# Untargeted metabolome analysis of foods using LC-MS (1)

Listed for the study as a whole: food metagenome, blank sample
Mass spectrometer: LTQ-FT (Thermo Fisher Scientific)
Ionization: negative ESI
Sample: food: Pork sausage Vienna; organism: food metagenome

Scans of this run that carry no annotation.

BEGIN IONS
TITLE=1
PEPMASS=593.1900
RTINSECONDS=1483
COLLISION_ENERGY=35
254.1953 10
341.0763 37
406.0533 8
419.1287 16
424.9450 25
428.2010 25
431.0307 8
442.7078 20
503.2048 100
506.3542 10
530.3605 12
546.1740 16
547.0203 10
549.2562 23
571.9684 51
574.2599 10
575.1161 34
576.1750 31
END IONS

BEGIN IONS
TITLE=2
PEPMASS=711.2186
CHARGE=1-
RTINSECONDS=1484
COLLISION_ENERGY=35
369.1659 15
372.0096 15
429.0247 20
547.4679 22
592.6782 12
596.4643 27
602.5828 20
605.4852 34
617.3717 21
630.0457 7
638.2847 7
639.2709 15
658.4241 52
665.9922 40
675.6226 18
689.9949 100
692.1425 11
694.0558 17
END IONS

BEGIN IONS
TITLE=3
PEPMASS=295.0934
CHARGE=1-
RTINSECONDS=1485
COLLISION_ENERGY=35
277.1619 100
END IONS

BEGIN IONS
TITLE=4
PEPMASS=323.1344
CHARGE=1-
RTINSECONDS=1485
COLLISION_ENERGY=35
100.9870 19
113.0904 42
118.8541 31
130.8862 20
143.1037 39
160.9399 32
173.9948 26
179.0270 100
205.0179 16
211.0279 15
254.9549 15
262.9370 14
268.9712 12
279.1148 10
280.2541 9
287.1243 18
289.0241 9
305.0273 25
END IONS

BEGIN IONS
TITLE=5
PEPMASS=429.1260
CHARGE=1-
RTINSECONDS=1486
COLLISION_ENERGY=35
134.9777 100
208.1306 9
229.1948 4
264.0608 4
319.2899 8
339.2975 3
340.6879 3
383.1205 31
385.1986 17
399.2121 8
401.0827 3
411.1069 13
END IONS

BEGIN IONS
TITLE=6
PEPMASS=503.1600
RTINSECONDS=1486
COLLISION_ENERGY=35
177.1205 18
220.9228 15
233.2519 8
254.2814 12
257.2375 13
267.2074 14
272.0152 8
305.2536 14
323.0905 40
334.0366 19
337.1221 17
356.8296 8
415.1027 16
427.4254 12
429.3154 16
456.9435 43
459.3665 9
485.2689 100
END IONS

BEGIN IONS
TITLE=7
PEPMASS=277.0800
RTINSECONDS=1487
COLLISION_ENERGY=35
112.9982 14
163.0701 6
216.1254 17
233.1482 21
260.1320 100
END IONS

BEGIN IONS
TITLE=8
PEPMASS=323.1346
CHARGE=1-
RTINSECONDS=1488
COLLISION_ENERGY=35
131.0782 30
132.9939 9
142.9229 96
148.8839 10
154.1400 12
160.9409 35
173.8822 30
178.9460 100
221.2433 7
225.2236 16
251.8730 8
263.1297 43
267.0434 9
279.0567 8
289.2258 12
300.0992 26
305.0553 12
306.2538 8
END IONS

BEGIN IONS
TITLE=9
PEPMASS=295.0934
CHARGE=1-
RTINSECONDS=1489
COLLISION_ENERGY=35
180.0188 5
277.1318 100
END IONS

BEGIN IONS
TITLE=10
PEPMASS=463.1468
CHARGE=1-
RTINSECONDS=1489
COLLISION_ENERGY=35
154.1516 6
208.1582 17
250.2815 12
297.8734 6
312.2678 6
315.0786 11
317.1167 30
340.9142 8
344.7450 38
345.3647 26
347.1345 21
363.2672 35
379.3182 8
383.2962 100
401.2152 39
403.2068 98
427.3647 8
445.0637 60
END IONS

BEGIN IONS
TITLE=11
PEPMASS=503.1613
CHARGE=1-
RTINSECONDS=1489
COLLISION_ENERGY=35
278.0488 13
293.9198 20
323.1601 100
366.3656 27
369.9398 16
405.3731 23
407.0726 22
424.6522 26
429.0204 13
435.7284 19
439.2427 38
457.1362 44
458.5531 12
465.0759 17
467.3972 15
468.3218 45
485.1539 80
494.2088 39
END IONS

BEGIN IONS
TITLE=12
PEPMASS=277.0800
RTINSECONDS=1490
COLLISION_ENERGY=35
112.9991 9
163.0131 11
191.1017 6
216.0619 18
233.0630 40
258.9664 7
260.1496 100
END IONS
